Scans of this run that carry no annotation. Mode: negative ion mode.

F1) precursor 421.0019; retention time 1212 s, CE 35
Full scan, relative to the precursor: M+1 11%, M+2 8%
191.047 (100)

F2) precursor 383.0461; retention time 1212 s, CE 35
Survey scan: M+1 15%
179.125 (4), 191.068 (52), 201.144 (6), 202.030 (5), 252.883 (3), 257.085 (12), 320.309 (4), 323.081 (30), 337.273 (10), 339.202 (7), 341.242 (100), 346.399 (4)

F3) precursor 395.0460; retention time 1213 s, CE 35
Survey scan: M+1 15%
170.925 (12), 191.045 (14), 193.192 (19), 305.175 (13), 307.309 (22), 331.128 (38), 333.007 (100), 349.206 (41), 365.228 (16), 377.210 (26)

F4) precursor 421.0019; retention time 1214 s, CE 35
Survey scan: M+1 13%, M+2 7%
190.970 (100)

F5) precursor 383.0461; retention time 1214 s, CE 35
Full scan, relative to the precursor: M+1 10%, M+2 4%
161.113 (4), 178.800 (6), 191.108 (100), 271.149 (3), 279.176 (16), 293.165 (11), 295.151 (13), 297.191 (7), 323.211 (64), 328.199 (4), 337.352 (28), 341.093 (46), 364.315 (11), 365.118 (19)

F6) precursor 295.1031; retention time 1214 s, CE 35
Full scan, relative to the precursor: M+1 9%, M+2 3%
86.893 (4), 88.946 (33), 101.011 (34), 112.992 (47), 114.954 (40), 118.989 (54), 131.041 (19), 132.938 (100), 142.836 (19), 148.870 (3), 161.072 (10), 175.041 (6), 179.138 (4), 248.778 (6), 277.249 (6)

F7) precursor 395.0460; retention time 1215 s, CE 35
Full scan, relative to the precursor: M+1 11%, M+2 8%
272.299 (4), 306.355 (16), 308.925 (5), 324.159 (13), 331.191 (6), 333.243 (29), 335.180 (4), 349.255 (25), 350.966 (23), 377.376 (100)

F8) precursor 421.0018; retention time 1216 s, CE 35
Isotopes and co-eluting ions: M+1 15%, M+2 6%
191.035 (100)

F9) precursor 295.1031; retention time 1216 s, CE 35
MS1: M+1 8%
84.945 (3), 87.016 (8), 88.940 (50), 94.941 (5), 96.980 (9), 100.927 (77), 112.954 (60), 114.942 (73), 118.950 (93), 130.910 (27), 132.934 (100), 143.015 (18), 148.954 (12), 160.907 (9), 174.986 (4), 178.873 (8), 249.007 (4), 277.180 (10)

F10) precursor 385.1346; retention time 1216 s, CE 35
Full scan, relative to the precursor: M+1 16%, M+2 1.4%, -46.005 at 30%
339.159 (100)

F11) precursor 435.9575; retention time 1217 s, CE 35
199.999 (14), 214.113 (5), 244.017 (4), 257.887 (59), 285.867 (3), 287.869 (10), 301.862 (39), 331.999 (100), 345.325 (4), 345.943 (18), 391.945 (29), 417.919 (81)

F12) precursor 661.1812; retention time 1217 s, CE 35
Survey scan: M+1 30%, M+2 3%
411.227 (3), 435.244 (4), 453.251 (8), 471.250 (69), 495.163 (7), 513.278 (17), 535.230 (4), 567.392 (13), 569.356 (3), 585.325 (40), 601.283 (12), 619.366 (12), 629.245 (100), 643.325 (32)

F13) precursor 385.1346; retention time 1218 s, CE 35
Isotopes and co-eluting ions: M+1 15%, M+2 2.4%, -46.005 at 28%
339.171 (100)

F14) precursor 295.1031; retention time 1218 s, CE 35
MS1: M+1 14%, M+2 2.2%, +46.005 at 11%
87.075 (7), 88.947 (51), 96.890 (12), 100.934 (70), 112.971 (51), 115.011 (73), 118.954 (82), 130.973 (37), 132.990 (100), 142.969 (31), 160.951 (10), 171.865 (6), 178.948 (11), 249.233 (5), 251.054 (9)

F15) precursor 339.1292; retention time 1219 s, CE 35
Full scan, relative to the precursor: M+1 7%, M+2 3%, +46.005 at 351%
161.036 (8), 207.053 (100)

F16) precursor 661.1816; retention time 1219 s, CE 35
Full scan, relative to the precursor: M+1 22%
411.279 (6), 453.328 (8), 471.219 (77), 495.200 (6), 513.309 (21), 567.341 (12), 585.324 (34), 601.246 (7), 611.300 (3), 619.449 (11), 629.259 (100), 643.318 (28)

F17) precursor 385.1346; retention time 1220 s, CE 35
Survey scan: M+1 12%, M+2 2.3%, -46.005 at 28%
339.194 (100)

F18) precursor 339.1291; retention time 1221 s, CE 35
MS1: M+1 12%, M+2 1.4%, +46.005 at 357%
161.028 (7), 207.043 (100)

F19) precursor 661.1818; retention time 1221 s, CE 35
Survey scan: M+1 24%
411.271 (4), 435.319 (4), 453.259 (8), 471.302 (58), 495.215 (5), 513.222 (17), 567.329 (11), 585.368 (43), 601.262 (12), 617.328 (3), 619.366 (13), 629.357 (100), 643.224 (23)

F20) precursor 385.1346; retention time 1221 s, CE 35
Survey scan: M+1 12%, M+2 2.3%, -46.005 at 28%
339.197 (4), 340.329 (25), 341.275 (100)

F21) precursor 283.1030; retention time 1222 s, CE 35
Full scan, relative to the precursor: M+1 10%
237.096 (100)

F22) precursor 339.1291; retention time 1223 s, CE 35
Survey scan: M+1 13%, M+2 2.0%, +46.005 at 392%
160.920 (9), 207.064 (100)

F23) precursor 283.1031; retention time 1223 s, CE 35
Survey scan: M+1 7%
237.158 (100)

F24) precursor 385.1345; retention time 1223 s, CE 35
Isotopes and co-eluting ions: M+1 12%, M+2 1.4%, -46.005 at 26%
339.298 (4), 340.264 (22), 341.249 (100)

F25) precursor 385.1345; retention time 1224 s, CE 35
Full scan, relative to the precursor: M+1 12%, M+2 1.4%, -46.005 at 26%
339.416 (15), 340.202 (100)

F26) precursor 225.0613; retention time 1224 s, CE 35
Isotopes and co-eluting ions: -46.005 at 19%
76.964 (8), 137.064 (5), 138.902 (95), 163.047 (7), 164.999 (4), 178.967 (100), 207.069 (5)

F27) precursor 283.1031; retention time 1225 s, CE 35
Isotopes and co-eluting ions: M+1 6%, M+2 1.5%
237.073 (100)

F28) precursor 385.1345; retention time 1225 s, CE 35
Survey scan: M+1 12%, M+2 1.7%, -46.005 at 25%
339.189 (3), 340.338 (22), 341.195 (100)

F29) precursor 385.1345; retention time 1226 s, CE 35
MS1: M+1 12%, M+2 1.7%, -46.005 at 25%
339.393 (14), 340.196 (100)

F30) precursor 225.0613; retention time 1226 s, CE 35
76.929 (5), 137.032 (3), 138.914 (81), 179.007 (100)

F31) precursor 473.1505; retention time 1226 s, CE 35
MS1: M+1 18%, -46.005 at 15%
132.886 (33), 190.992 (6), 267.074 (6), 269.015 (10), 311.374 (7), 316.940 (4), 324.126 (4), 337.013 (6), 341.323 (6), 342.249 (3), 343.324 (10), 369.054 (11), 372.262 (6), 375.210 (7), 383.094 (5), 409.091 (9), 411.226 (13), 427.013 (100), 429.193 (11), 437.351 (11), 454.298 (11), 455.229 (26)

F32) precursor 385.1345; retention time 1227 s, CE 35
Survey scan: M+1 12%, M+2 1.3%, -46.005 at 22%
339.176 (12), 340.204 (100)

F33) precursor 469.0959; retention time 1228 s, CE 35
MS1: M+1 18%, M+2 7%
249.127 (6), 307.214 (5), 339.205 (29), 365.101 (4), 385.098 (75), 393.410 (4), 406.909 (6), 422.959 (100), 425.035 (4)

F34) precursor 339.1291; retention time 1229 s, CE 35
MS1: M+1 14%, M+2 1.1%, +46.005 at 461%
101.015 (10), 112.971 (11), 118.942 (15), 124.895 (4), 131.017 (6), 142.998 (16), 158.910 (4), 160.986 (26), 161.972 (7), 178.949 (74), 207.026 (68), 208.039 (100), 209.051 (42), 235.059 (3), 249.071 (4), 294.255 (3), 295.111 (9)

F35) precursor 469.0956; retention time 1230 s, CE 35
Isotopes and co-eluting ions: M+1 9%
183.060 (3), 219.030 (6), 249.118 (11), 262.269 (3), 309.209 (5), 333.256 (3), 339.318 (69), 347.317 (5), 383.009 (4), 385.131 (87), 422.952 (100), 424.083 (6), 450.823 (4)

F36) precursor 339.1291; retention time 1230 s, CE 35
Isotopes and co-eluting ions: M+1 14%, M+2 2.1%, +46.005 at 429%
160.962 (8), 207.057 (100), 208.070 (32)

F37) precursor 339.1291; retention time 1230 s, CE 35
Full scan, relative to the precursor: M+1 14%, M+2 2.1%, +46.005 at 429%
113.051 (18), 118.990 (8), 130.882 (4), 142.959 (11), 160.993 (21), 162.049 (8), 179.007 (73), 207.167 (85), 208.070 (100), 209.100 (43), 295.176 (8), 323.074 (3)

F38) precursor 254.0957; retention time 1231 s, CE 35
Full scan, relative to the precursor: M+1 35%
166.034 (57), 179.229 (14), 192.011 (9), 207.995 (75), 210.175 (100), 213.174 (18), 222.078 (8), 235.930 (6), 239.149 (20)

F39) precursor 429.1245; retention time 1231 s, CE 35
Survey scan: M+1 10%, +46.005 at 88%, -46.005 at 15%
295.105 (3), 297.034 (5), 339.204 (59), 341.191 (26), 383.190 (100), 385.138 (3), 410.896 (6)

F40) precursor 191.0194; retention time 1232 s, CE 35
110.883 (100), 172.882 (25)

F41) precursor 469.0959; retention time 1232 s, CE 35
219.224 (9), 230.871 (5), 249.138 (9), 339.262 (61), 377.167 (5), 381.006 (5), 385.099 (96), 422.901 (100)

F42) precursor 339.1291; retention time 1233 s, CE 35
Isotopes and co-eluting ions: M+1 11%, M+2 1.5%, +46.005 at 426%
161.012 (8), 207.080 (100), 208.074 (31)

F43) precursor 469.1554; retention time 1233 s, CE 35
219.107 (5), 249.185 (6), 290.997 (6), 339.108 (54), 385.046 (100), 422.838 (87), 451.031 (4)

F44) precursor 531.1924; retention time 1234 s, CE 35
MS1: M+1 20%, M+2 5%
191.095 (100), 258.814 (4), 323.231 (5), 401.113 (4), 441.294 (6), 469.317 (6), 485.255 (3), 501.771 (3), 513.256 (5)

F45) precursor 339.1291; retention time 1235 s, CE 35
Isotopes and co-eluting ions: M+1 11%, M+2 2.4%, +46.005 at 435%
100.982 (6), 113.027 (21), 118.958 (10), 124.963 (4), 130.971 (8), 143.043 (20), 148.917 (5), 162.054 (7), 179.042 (94), 207.038 (69), 208.049 (100), 209.158 (52), 295.082 (8), 323.074 (7)

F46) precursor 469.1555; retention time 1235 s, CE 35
339.226 (67), 385.050 (100), 422.390 (10), 423.077 (87), 424.236 (3)

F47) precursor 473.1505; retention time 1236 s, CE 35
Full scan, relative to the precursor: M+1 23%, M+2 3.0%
133.055 (11), 205.215 (11), 206.103 (11), 292.987 (10), 321.010 (18), 341.265 (52), 345.329 (9), 354.347 (15), 371.178 (16), 377.120 (13), 383.320 (60), 385.370 (6), 386.035 (17), 387.186 (36), 395.470 (11), 412.210 (10), 413.154 (14), 429.058 (47), 430.996 (33), 432.314 (11), 445.354 (29), 457.130 (100)

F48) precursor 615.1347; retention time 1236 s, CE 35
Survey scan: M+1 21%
179.016 (4), 254.134 (13), 272.105 (38), 290.118 (7), 306.135 (16), 308.127 (100), 341.983 (45), 486.091 (37), 597.193 (19)

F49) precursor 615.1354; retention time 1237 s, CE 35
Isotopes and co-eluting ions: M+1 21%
178.973 (4), 210.169 (4), 254.119 (13), 272.115 (41), 290.161 (7), 306.142 (12), 308.091 (100), 341.409 (3), 342.114 (40), 486.221 (37), 597.047 (16)

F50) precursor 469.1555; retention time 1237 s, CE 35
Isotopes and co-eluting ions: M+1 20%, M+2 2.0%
219.125 (4), 249.144 (6), 339.234 (67), 385.015 (78), 422.908 (100), 425.241 (7), 451.014 (3)

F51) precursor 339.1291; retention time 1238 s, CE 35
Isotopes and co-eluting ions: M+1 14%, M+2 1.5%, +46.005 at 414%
161.027 (8), 207.083 (100), 208.135 (21)

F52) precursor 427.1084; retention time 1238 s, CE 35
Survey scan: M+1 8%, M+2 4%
339.173 (5), 383.208 (100)

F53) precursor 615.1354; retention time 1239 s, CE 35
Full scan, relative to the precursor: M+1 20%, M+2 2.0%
179.050 (3), 210.109 (4), 254.094 (14), 272.202 (37), 290.100 (5), 306.191 (18), 308.084 (100), 342.124 (41), 486.230 (40), 597.184 (16)

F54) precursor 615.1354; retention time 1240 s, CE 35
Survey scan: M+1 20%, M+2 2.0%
179.124 (3), 254.135 (10), 272.132 (35), 273.239 (3), 290.210 (6), 306.199 (15), 308.111 (100), 309.142 (10), 342.046 (41), 343.159 (4), 486.149 (39), 487.258 (8), 597.155 (15), 598.146 (3)

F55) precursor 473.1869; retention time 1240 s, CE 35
133.147 (42), 208.196 (9), 261.126 (12), 295.332 (7), 310.381 (12), 311.331 (9), 320.981 (4), 337.315 (12), 339.310 (7), 341.260 (23), 342.335 (15), 343.190 (18), 353.138 (4), 383.413 (3), 387.085 (34), 388.194 (4), 420.388 (5), 427.245 (100), 455.406 (33), 457.342 (3)

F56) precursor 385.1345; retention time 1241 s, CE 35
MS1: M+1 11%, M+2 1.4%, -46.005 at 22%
152.996 (3), 225.084 (4), 339.164 (4), 341.199 (100)

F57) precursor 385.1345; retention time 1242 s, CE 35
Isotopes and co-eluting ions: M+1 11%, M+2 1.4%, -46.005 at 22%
339.172 (100)

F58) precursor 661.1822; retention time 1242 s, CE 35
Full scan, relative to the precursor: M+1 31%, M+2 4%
435.233 (4), 453.227 (6), 471.308 (85), 495.272 (5), 513.266 (27), 567.353 (16), 585.332 (42), 601.378 (16), 617.337 (3), 619.394 (14), 629.279 (100), 643.350 (32)

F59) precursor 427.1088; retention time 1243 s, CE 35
339.281 (9), 341.146 (3), 381.185 (4), 383.122 (100)

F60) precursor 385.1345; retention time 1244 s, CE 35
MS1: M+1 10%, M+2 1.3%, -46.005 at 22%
339.166 (100)

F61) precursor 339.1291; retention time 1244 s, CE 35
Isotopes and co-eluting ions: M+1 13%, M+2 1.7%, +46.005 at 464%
161.013 (6), 207.061 (100)

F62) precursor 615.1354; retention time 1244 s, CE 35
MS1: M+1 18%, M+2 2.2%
179.063 (3), 254.114 (14), 272.120 (36), 273.189 (4), 290.129 (7), 306.112 (15), 308.102 (100), 309.111 (10), 342.065 (46), 343.051 (4), 486.160 (36), 487.221 (4), 597.143 (18), 598.199 (4)

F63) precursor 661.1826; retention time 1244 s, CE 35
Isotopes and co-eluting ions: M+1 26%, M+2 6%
411.373 (3), 453.231 (10), 471.221 (67), 495.318 (4), 513.326 (19), 567.270 (11), 585.247 (41), 601.314 (10), 619.335 (9), 629.269 (100), 643.303 (27)

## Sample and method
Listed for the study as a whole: Petroselinum crispum, blank sample
Mass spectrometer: LTQ-FT (Thermo Fisher Scientific)
This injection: treatment: cultivation shelf grown, 34S labeled; tissue: shoot; organism: Petroselinum crispum; cultivar: Paramount
Project: LC-MS analysis of parsley
Repository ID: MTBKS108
